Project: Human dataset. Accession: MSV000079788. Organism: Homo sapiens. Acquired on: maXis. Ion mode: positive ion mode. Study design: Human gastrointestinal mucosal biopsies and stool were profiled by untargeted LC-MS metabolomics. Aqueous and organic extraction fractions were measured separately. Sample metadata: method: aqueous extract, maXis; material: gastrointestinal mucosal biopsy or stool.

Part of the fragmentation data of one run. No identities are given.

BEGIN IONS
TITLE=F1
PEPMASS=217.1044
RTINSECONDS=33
115.0693 90
133.9262 90
135.9647 78
136.9259 83
138.9758 94
139.9265 82
170.9083 80
173.0641 82
174.0199 78
176.9339 79
185.0802 128
201.8616 76
213.1015 80
217.1043 999
END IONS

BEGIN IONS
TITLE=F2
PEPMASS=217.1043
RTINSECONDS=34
103.0605 90
113.9620 141
118.9242 91
121.0821 87
128.9511 99
133.9694 86
135.9276 86
136.9330 80
156.0056 136
161.1054 89
169.0243 80
171.0928 99
194.9450 104
217.1031 999
END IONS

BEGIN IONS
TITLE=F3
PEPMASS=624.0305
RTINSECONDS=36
393.9687 34
455.9859 26
475.9923 26
477.9876 49
540.0045 138
558.0145 39
622.0284 999
624.0318 25
END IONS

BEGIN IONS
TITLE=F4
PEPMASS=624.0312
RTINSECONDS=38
331.9533 20
393.9697 26
455.9857 22
475.9907 25
477.9882 40
540.0046 100
558.0135 36
622.0285 999
END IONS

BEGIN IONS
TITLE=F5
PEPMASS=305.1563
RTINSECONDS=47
108.0660 158
110.0823 61
146.8692 77
159.0794 84
168.0559 87
185.0817 316
186.0879 230
187.0920 91
206.0239 89
221.0565 104
223.0539 357
224.0561 85
268.8879 63
305.1555 999
END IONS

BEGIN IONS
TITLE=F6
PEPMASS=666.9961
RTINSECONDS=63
359.3616 21
389.9584 20
455.9833 30
470.0937 21
477.9920 69
539.9999 115
551.4114 23
558.0153 29
622.0278 999
622.1431 22
623.0293 151
624.0309 34
END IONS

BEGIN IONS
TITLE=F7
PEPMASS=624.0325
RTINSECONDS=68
393.9691 28
413.9756 24
415.9719 21
455.9862 27
475.9920 34
477.9880 51
540.0045 132
558.0142 41
622.0287 999
END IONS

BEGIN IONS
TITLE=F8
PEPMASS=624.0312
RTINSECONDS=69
393.9689 32
455.9851 25
475.9925 28
477.9870 50
540.0045 111
558.0141 32
622.0285 999
624.0315 23
END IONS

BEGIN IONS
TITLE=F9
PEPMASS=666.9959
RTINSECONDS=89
136.0626 22
287.9493 38
393.9653 34
475.9949 37
477.9848 39
540.0042 144
558.0234 25
602.0229 26
622.0269 999
623.0277 196
624.0244 23
624.0590 28
END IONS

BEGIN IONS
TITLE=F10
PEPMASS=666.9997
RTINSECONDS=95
415.9650 31
477.9868 72
540.0021 100
541.0008 24
558.0187 37
602.0135 59
621.8768 21
622.0259 999
622.1221 34
623.0283 139
624.0338 30
END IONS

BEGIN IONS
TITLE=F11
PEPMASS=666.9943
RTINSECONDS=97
393.9775 26
477.9879 26
540.0060 109
541.0042 34
558.0154 27
582.0053 26
602.0180 33
622.0258 999
623.0297 131
624.0284 32
651.0067 28
END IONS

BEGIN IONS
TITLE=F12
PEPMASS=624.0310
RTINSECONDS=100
393.9693 37
413.9754 22
455.9860 25
475.9911 22
477.9872 46
540.0038 112
558.0140 38
622.0288 999
END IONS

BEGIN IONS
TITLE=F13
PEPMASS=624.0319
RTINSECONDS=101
393.9691 31
455.9860 24
475.9919 29
477.9871 50
540.0048 117
558.0150 39
622.0288 999
624.0320 27
END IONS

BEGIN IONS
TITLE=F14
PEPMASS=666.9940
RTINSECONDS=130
292.9259 33
294.3193 33
395.8925 38
413.9763 30
428.9386 36
475.9955 35
477.9873 59
482.9156 30
520.0013 39
540.0032 127
558.0196 30
602.0180 44
622.0267 999
623.0329 177
END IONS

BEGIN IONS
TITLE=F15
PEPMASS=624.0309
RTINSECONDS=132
393.9691 32
455.9853 26
475.9925 33
477.9871 49
540.0042 107
558.0149 37
622.0285 999
624.0322 22
END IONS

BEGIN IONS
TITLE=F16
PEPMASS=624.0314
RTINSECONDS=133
393.9700 27
455.9864 25
475.9922 27
477.9882 47
540.0045 120
558.0134 42
622.0286 999
624.0320 23
END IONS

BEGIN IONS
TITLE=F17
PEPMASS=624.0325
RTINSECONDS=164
331.9529 20
393.9701 33
455.9872 34
475.9916 30
477.9885 56
540.0043 147
558.0149 43
622.0284 999
624.0317 21
END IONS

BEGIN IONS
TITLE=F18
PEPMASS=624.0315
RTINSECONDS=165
331.9529 22
393.9690 36
413.9759 21
455.9844 27
475.9909 29
477.9880 62
540.0051 121
558.0144 41
622.0291 999
624.0303 21
END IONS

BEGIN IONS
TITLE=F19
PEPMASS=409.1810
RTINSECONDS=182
100.0777 119
110.0697 233
136.0754 243
144.0095 116
162.9120 143
176.9779 130
183.1437 119
185.0823 109
213.0833 166
232.0803 122
242.2025 109
253.9959 122
402.7166 165
409.1821 999
END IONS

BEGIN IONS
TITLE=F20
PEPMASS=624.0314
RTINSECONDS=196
393.9697 33
413.9750 22
455.9851 25
475.9915 32
477.9877 53
540.0043 112
558.0150 43
622.0292 999
624.0327 23
END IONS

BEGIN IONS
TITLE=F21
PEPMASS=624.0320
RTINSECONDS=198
393.9703 27
455.9861 24
475.9915 25
477.9873 50
540.0040 103
558.0140 42
622.0285 999
624.0311 22
END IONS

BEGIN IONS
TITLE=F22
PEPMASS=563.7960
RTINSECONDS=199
129.1018 699
141.0994 471
155.0786 999
169.1331 418
173.0715 336
198.1223 382
199.1047 566
201.0665 425
226.1202 379
257.1621 400
258.1436 510
275.1697 338
403.2667 356
526.2296 348
END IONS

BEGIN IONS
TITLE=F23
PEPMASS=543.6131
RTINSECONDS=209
129.1007 321
173.0546 417
185.0933 446
201.1247 220
213.0858 999
226.1527 847
246.1779 461
284.1263 446
285.1265 248
355.1972 230
374.2588 224
471.3238 323
497.2254 495
498.2301 229
END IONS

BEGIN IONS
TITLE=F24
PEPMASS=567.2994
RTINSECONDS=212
108.0446 108
129.1012 73
155.0806 60
156.0108 999
157.0124 70
173.1267 61
183.1479 47
199.1077 85
201.0688 55
227.0990 43
285.0193 878
286.0228 52
287.0165 86
323.1687 40
END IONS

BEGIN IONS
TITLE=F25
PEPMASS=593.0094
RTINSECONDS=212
136.0760 23
156.0070 24
173.0891 38
307.0020 999
308.0048 238
308.9986 534
310.0022 77
325.0100 33
327.0041 36
END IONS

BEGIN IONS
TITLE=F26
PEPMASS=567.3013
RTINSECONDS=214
92.0466 20
108.0435 100
130.0161 27
156.0112 999
157.0136 39
285.0202 807
286.0240 124
287.0180 111
END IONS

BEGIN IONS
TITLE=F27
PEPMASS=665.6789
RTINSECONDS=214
106.0536 200
108.0450 223
129.1010 235
156.0112 229
158.0093 143
227.1031 262
286.1370 162
322.9712 187
371.1526 151
376.9618 145
492.7690 223
493.2686 155
622.0286 999
623.0300 261
END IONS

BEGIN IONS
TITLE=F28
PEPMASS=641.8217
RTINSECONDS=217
120.0676 365
129.1019 999
199.1064 414
216.1326 637
226.1191 547
258.0899 460
269.1219 376
315.2030 768
316.2022 515
377.1483 623
391.2200 365
540.3077 465
602.0206 871
611.3493 460
END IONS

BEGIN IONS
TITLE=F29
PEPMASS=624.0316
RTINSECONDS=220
393.9692 27
455.9859 28
475.9922 26
477.9876 46
540.0042 104
558.0132 36
622.0289 999
END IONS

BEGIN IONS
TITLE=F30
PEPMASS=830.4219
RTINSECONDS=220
129.1016 999
183.1492 154
185.0912 117
187.0717 108
208.1084 96
213.0847 217
215.1386 109
216.1362 115
217.0823 99
226.1179 268
240.1337 191
244.1285 176
313.1860 124
830.4213 95
END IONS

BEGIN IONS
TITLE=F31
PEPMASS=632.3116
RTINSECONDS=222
129.1043 503
136.0742 999
186.1302 326
187.1092 272
195.0736 416
197.1236 381
212.1020 339
214.1170 299
223.1067 523
231.0570 312
251.1010 494
303.0939 292
340.1951 337
554.2866 326
END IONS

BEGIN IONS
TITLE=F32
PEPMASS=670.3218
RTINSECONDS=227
110.0698 149
136.0749 153
177.0862 164
181.1297 128
186.0931 130
212.1023 152
290.1649 175
308.1770 342
525.7330 139
526.2418 141
622.0295 999
623.0293 247
637.2921 200
661.3185 136
END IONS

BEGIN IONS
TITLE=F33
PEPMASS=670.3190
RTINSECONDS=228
110.0697 311
129.1005 212
177.0854 332
209.1393 205
212.1017 477
238.1128 221
283.1400 379
308.1697 298
467.1919 254
490.7213 218
602.0238 221
622.0253 999
623.0342 313
637.2875 309
END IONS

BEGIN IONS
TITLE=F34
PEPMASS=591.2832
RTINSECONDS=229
110.0700 679
132.1015 435
181.1040 232
184.1087 378
203.1396 316
209.1030 418
209.1368 278
212.1027 633
237.1343 534
238.1161 255
283.1368 235
308.1708 999
346.1898 274
397.2021 314
END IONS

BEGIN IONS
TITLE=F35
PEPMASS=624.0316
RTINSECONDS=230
393.9697 27
413.9750 22
455.9852 23
475.9912 23
477.9874 48
540.0048 106
558.0134 39
622.0286 999
624.0319 23
END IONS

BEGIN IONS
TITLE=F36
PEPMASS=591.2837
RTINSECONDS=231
110.0711 616
132.1017 218
167.0805 208
184.1053 218
203.1387 232
212.1027 650
213.1067 175
237.1320 211
238.1179 322
308.1706 999
351.2034 164
407.2361 335
467.1860 316
538.2238 180
END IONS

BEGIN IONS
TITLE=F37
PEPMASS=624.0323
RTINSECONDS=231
393.9697 26
455.9854 22
475.9912 28
477.9876 43
540.0050 113
558.0140 35
622.0288 999
624.0330 20
END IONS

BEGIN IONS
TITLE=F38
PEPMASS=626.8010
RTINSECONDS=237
110.0704 89
136.0719 114
167.0789 99
195.1101 75
280.1365 73
289.9404 108
393.2206 89
401.1705 87
478.9919 95
541.0067 78
542.0118 94
623.0295 302
624.0312 999
625.0323 257
END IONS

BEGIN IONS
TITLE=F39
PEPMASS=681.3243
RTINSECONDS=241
129.1010 293
136.0747 746
143.1171 311
171.1089 583
181.0966 383
199.1061 636
237.1239 504
265.1177 358
313.1193 401
314.1252 269
344.1559 327
511.2208 999
512.2269 330
622.0259 284
END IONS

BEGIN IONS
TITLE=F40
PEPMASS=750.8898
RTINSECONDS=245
129.1016 860
130.1053 390
136.0747 441
155.0797 282
199.1033 431
227.1005 343
240.1319 308
268.1277 330
318.1432 335
378.1957 332
393.2141 534
433.2274 325
474.2649 419
492.2794 999
END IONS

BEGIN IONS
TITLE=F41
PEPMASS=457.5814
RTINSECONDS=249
110.0705 999
120.0796 557
136.0744 534
147.1101 150
166.0600 342
192.1008 149
225.0942 164
235.1181 240
236.1177 180
237.1228 346
257.1395 175
283.1395 145
285.1344 236
400.1567 200
END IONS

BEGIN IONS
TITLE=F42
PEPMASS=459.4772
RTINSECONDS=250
110.0709 624
119.0499 165
120.0802 405
129.1011 118
136.0754 999
147.1131 89
181.1074 121
192.0999 89
235.1163 142
237.1227 154
253.0925 325
283.1405 112
364.1258 155
382.1402 174
END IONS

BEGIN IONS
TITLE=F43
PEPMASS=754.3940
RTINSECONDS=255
129.1011 999
155.0796 444
167.0782 283
169.1331 330
265.1216 261
268.1264 251
378.2007 250
393.2099 659
466.2242 300
474.2656 316
492.2819 724
493.2816 283
601.3200 275
658.3391 262
END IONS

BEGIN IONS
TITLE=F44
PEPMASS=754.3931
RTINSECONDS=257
129.1022 999
155.0817 453
169.1367 423
173.1284 338
230.1481 358
237.1257 350
318.1473 291
378.2027 692
393.2124 326
428.7226 320
466.2284 293
474.2647 487
492.2801 831
660.3834 437
END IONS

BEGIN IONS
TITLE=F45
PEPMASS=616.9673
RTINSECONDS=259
110.0714 461
116.0725 281
120.0784 725
129.1007 482
136.0743 460
159.0772 321
159.1091 253
161.0933 333
235.1159 324
237.1229 999
238.1244 430
265.1185 248
398.1676 262
539.9997 390
END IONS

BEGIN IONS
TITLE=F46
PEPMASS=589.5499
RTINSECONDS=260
129.1015 720
136.0752 999
141.1023 281
150.0602 224
159.1118 297
195.0758 195
209.0932 177
216.1317 203
247.0767 185
292.0947 187
300.1645 195
331.2259 242
437.2188 191
557.2527 246
END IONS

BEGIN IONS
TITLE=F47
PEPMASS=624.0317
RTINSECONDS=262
393.9685 30
415.9699 21
455.9843 25
475.9915 22
477.9875 48
540.0040 106
558.0138 46
622.0284 999
624.0322 23
END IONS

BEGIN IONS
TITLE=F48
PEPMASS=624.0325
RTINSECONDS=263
393.9679 26
415.9717 21
455.9850 24
475.9920 25
477.9870 51
540.0048 106
558.0151 37
622.0289 999
END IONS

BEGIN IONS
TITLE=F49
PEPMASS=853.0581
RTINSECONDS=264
104.0534 481
185.0928 239
256.1275 302
292.0772 764
305.0972 728
339.1655 270
357.1772 300
402.2442 248
408.1077 446
431.1446 367
465.1280 999
466.1307 276
485.2332 281
536.1670 243
END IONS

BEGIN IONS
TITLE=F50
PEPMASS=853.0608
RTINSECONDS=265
104.0519 353
175.1189 356
292.0762 585
305.0966 999
339.1678 576
402.2437 440
408.1082 613
431.1425 378
465.1270 963
466.1363 404
485.2369 391
536.1663 430
701.3826 325
768.9014 481
END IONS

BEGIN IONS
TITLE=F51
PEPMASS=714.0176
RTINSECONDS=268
120.0806 999
121.0823 209
129.0998 208
185.0895 215
186.0920 220
207.1131 287
213.0856 347
226.1545 527
246.1788 191
249.1246 373
277.1189 549
284.1252 392
320.1203 252
471.3270 548
END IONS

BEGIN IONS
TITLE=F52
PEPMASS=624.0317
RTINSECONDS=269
393.9698 37
413.9759 23
415.9713 20
455.9871 33
475.9927 26
477.9883 53
540.0048 134
558.0148 43
622.0283 999
END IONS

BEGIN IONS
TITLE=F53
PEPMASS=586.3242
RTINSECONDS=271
120.0796 999
129.1029 669
155.0799 395
187.1439 299
226.1194 418
227.1007 530
233.1643 599
242.1814 257
258.1614 290
311.2045 252
430.1915 318
452.2172 273
469.3103 254
558.0185 385
END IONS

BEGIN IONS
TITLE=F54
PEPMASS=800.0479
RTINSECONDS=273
129.1028 154
185.0910 139
185.1638 999
186.0848 134
205.0989 145
213.1590 260
226.1500 134
232.0934 150
232.1135 165
329.1380 156
467.1741 142
563.3007 153
589.3513 221
661.3812 151
END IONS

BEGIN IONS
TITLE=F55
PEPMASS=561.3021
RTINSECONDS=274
110.0718 163
129.1017 112
146.0597 253
166.0604 181
188.0702 999
189.0735 200
205.0962 199
209.1377 147
220.1069 149
237.1342 529
238.1363 143
251.1498 118
350.2175 251
451.2637 110
END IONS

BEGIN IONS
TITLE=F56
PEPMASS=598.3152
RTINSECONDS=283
136.0745 999
159.0930 230
171.1478 692
199.1436 602
201.1197 215
256.1408 285
261.1209 223
369.1883 259
370.2122 223
381.2392 243
409.7278 261
417.7091 526
418.2289 287
551.2938 375
END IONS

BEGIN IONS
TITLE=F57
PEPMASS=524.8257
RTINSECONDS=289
102.0677 199
110.0700 163
121.0580 114
131.0728 142
133.0849 999
144.0751 245
146.0928 125
155.0966 337
166.0850 223
175.0944 130
177.1121 829
178.1147 157
221.1347 160
237.1201 115
END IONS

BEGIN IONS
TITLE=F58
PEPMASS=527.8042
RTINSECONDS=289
124.0806 189
129.1069 157
133.0849 999
144.0750 468
144.1574 149
155.0824 139
166.0881 223
177.1117 537
183.1517 158
188.0992 166
211.1474 227
221.1386 279
287.1497 148
331.8555 160
END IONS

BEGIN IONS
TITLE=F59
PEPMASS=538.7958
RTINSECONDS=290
120.0802 173
133.0838 128
144.0775 261
146.0923 110
166.0916 119
177.1120 264
224.8963 110
246.9305 139
277.1019 142
406.7193 116
435.2204 127
518.3167 119
536.2897 145
538.7947 999
END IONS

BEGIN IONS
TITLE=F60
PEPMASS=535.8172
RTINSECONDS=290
122.0618 448
133.0852 833
144.0772 999
147.1137 551
159.0871 493
177.1136 615
195.1128 461
209.1534 525
240.1003 455
310.9507 474
328.1507 506
380.0406 519
413.1951 455
415.9756 487
END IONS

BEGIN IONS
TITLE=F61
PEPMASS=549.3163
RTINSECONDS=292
102.0695 241
124.0785 223
132.8720 164
133.0854 999
144.0760 214
148.1199 181
155.0951 239
166.0916 246
177.1111 603
188.0968 197
217.1395 153
222.1949 138
240.1329 134
455.9966 145
END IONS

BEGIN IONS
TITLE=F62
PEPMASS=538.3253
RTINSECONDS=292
102.0673 394
110.0683 99
124.0798 226
133.0857 999
143.1197 90
146.0894 89
155.0949 84
156.1015 86
177.1134 245
178.1134 84
231.1425 99
266.0211 90
311.1331 87
399.3570 87
END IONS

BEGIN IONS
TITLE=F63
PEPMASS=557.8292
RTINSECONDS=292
124.0802 132
129.1012 127
133.0859 999
144.0768 303
155.0990 153
166.0893 392
175.0965 112
177.1107 627
188.1032 340
221.1369 217
262.1191 116
287.1382 114
303.1429 117
438.2434 123
END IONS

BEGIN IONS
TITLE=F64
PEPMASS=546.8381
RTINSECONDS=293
102.0675 330
110.0730 152
111.0725 152
124.0806 290
133.0849 999
134.0874 97
144.0765 402
146.0933 189
155.0999 150
166.0902 194
177.1106 806
178.1156 139
221.1372 147
419.2109 135
END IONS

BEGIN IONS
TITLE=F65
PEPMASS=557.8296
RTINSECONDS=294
122.0653 280
124.0800 152
130.9884 147
133.0857 974
143.9285 143
144.0765 999
166.0891 220
175.0953 167
177.1117 837
188.1012 213
221.1360 436
226.1559 159
254.1480 147
331.1729 170
END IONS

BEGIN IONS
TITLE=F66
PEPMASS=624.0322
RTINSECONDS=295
331.9535 22
393.9701 30
413.9747 24
415.9717 21
455.9857 21
475.9920 26
477.9873 63
540.0042 145
558.0141 47
622.0286 999
624.0324 23
END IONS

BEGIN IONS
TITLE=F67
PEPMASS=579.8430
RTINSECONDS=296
133.0854 811
144.0759 652
155.0988 82
166.0899 521
177.1110 999
178.1142 116
188.1018 286
199.1228 92
210.1117 93
221.1349 210
243.1477 109
265.1706 87
287.1458 98
331.1860 82
END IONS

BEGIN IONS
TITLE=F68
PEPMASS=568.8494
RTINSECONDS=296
102.0675 183
124.0801 224
131.0726 58
133.0859 999
144.0759 183
146.0931 147
155.0981 171
166.0873 82
177.1115 495
188.0993 64
219.1293 77
221.1368 221
265.1635 73
288.1525 57
END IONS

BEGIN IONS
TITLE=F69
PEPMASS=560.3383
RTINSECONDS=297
102.0681 414
110.0712 190
124.0812 203
129.1034 120
133.0848 999
146.0932 206
155.1023 120
164.1054 124
177.1114 520
183.1480 130
213.1673 120
239.1404 198
408.9635 136
485.7594 140
END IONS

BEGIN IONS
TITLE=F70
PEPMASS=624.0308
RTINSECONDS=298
331.9524 21
393.9686 35
413.9755 26
415.9718 24
455.9856 34
475.9919 31
477.9880 55
540.0045 136
558.0150 43
622.0288 999
624.0315 23
END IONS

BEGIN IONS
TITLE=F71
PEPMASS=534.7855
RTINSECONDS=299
110.0711 638
120.0797 553
121.0830 207
129.1037 287
138.0642 181
169.0957 340
209.1039 481
223.1538 202
244.1272 278
249.1191 263
262.1306 205
280.1374 999
309.1657 252
393.2230 379
END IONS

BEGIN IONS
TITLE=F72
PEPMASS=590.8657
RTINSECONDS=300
89.0611 106
102.0663 421
131.0689 176
133.0852 999
144.0762 353
146.0915 105
155.0971 128
166.0889 141
177.1111 577
178.1153 104
199.1230 139
221.1385 147
287.1415 106
523.2712 102
END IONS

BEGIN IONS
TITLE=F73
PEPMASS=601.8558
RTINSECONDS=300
102.0676 99
124.0818 129
133.0857 999
134.0886 101
144.0763 406
155.1013 100
166.0889 282
177.1118 686
188.1035 103
221.1355 216
243.1198 138
283.1764 130
309.1915 111
479.2452 181
END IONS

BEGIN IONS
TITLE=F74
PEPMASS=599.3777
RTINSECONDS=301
102.0669 225
124.0805 333
129.0968 186
133.0854 976
144.0772 314
146.0942 407
155.0968 276
166.0892 447
177.1115 999
188.1012 240
199.0952 213
210.1178 325
221.1379 259
277.0953 230
END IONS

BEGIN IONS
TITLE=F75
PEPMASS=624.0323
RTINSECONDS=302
393.9691 30
413.9753 25
455.9860 24
475.9924 30
477.9891 46
540.0048 112
558.0143 37
622.0287 999
624.0315 25
END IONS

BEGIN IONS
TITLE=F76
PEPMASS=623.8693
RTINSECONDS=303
393.9705 25
455.9866 21
475.9925 23
477.9886 39
540.0052 120
558.0146 35
622.0294 999
END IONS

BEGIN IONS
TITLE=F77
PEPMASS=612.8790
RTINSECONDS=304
89.0565 89
102.0664 211
124.0808 79
129.1007 95
133.0851 999
134.0885 86
144.0767 150
146.0935 132
155.0992 75
166.0898 110
177.1102 318
199.1254 93
221.1362 112
284.1768 89
END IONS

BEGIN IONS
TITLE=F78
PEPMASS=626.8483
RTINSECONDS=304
131.0684 96
133.0853 203
144.0760 117
177.1109 171
234.1167 75
331.1790 90
477.9962 80
541.0087 126
542.0060 139
622.0348 90
623.0326 318
624.0324 999
625.0330 190
626.8466 638
END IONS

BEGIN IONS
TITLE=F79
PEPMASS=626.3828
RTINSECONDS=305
102.0692 86
124.0815 68
133.0873 284
171.1160 40
177.1131 133
393.9684 38
456.9923 38
477.9975 72
541.0158 105
542.0167 73
559.0325 38
622.0358 44
623.0383 999
624.0393 376
END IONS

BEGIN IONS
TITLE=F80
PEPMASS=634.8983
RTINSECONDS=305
102.0669 105
124.0818 71
133.0874 999
144.0782 252
146.0947 99
155.1011 176
166.0899 151
175.0978 110
177.1133 776
178.1174 131
188.1048 191
199.1292 81
219.1246 77
221.1411 281
END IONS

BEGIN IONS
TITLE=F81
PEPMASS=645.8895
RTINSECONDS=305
124.0818 113
133.0871 999
134.0914 100
144.0781 603
155.0992 137
166.0915 442
177.1144 685
178.1175 138
188.1046 352
199.1260 83
221.1406 218
232.1311 100
265.1673 127
644.0165 97
END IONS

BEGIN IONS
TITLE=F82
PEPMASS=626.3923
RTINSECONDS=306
102.0703 155
124.0832 133
133.0883 318
146.0964 87
155.1003 150
175.0989 49
177.1147 188
477.0065 55
478.0012 47
478.9981 52
541.0174 84
622.0436 72
623.0447 999
624.0458 318
END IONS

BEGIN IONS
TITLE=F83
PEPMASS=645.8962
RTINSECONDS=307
102.0695 159
124.0830 221
131.0728 88
133.0880 999
134.0914 148
144.0794 372
146.0936 86
166.0927 414
177.1151 543
178.1193 126
188.1066 280
210.1182 141
221.1402 112
644.0219 165
END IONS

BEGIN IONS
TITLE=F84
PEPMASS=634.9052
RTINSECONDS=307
102.0692 120
117.0922 90
120.0829 84
124.0835 198
133.0885 999
144.0809 149
146.0986 117
155.1012 115
166.0918 124
177.1171 315
188.1094 107
221.1405 202
244.0955 117
458.3144 91
END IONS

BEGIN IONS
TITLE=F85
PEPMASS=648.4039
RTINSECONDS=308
102.0687 501
113.0605 81
117.0929 102
124.0833 287
129.1035 160
131.0714 108
133.0878 999
134.0935 63
144.0781 151
146.0984 182
155.1022 318
168.1068 84
177.1148 805
221.1451 191
END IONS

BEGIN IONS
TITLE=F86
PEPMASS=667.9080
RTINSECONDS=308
117.0918 81
133.0880 999
144.0790 503
155.1006 142
166.0920 404
177.1151 699
178.1172 84
188.1064 239
199.1270 81
210.1197 127
221.1412 186
622.0410 381
623.0398 157
657.3815 74
END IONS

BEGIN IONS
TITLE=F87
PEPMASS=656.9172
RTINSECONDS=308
102.0684 195
117.0939 66
124.0831 148
131.0717 83
133.0884 999
144.0783 335
146.0977 75
155.1024 214
166.0925 154
175.0994 63
177.1150 998
188.1049 85
199.1281 90
221.1427 319
END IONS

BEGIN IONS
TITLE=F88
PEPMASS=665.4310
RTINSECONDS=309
102.0686 148
124.0825 137
133.0882 957
134.0910 115
144.0786 475
155.1005 151
166.0936 237
177.1148 999
188.1058 423
210.1189 110
221.1398 217
309.1944 106
622.0397 732
623.0366 105
END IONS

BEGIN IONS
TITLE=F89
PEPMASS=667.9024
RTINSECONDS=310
133.0869 629
144.0773 476
146.0964 83
166.0909 208
177.1140 495
188.1080 68
210.1180 86
221.1416 153
265.1630 72
309.1909 81
419.2282 81
540.0093 75
622.0338 999
623.0343 143
END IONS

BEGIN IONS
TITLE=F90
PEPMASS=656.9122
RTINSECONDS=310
102.0675 267
120.0824 265
124.0816 186
131.0695 198
133.0866 999
141.0662 160
144.0786 394
155.0993 267
177.1137 888
188.1082 214
237.1279 257
258.1404 172
284.1191 214
613.3452 160
END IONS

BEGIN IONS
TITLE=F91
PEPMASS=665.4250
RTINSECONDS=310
122.0677 83
129.1063 114
133.0868 271
144.0800 218
155.1057 77
166.0894 93
177.1098 175
188.1033 71
221.1361 72
540.0092 146
567.3257 54
591.1071 57
622.0361 999
623.0363 117
END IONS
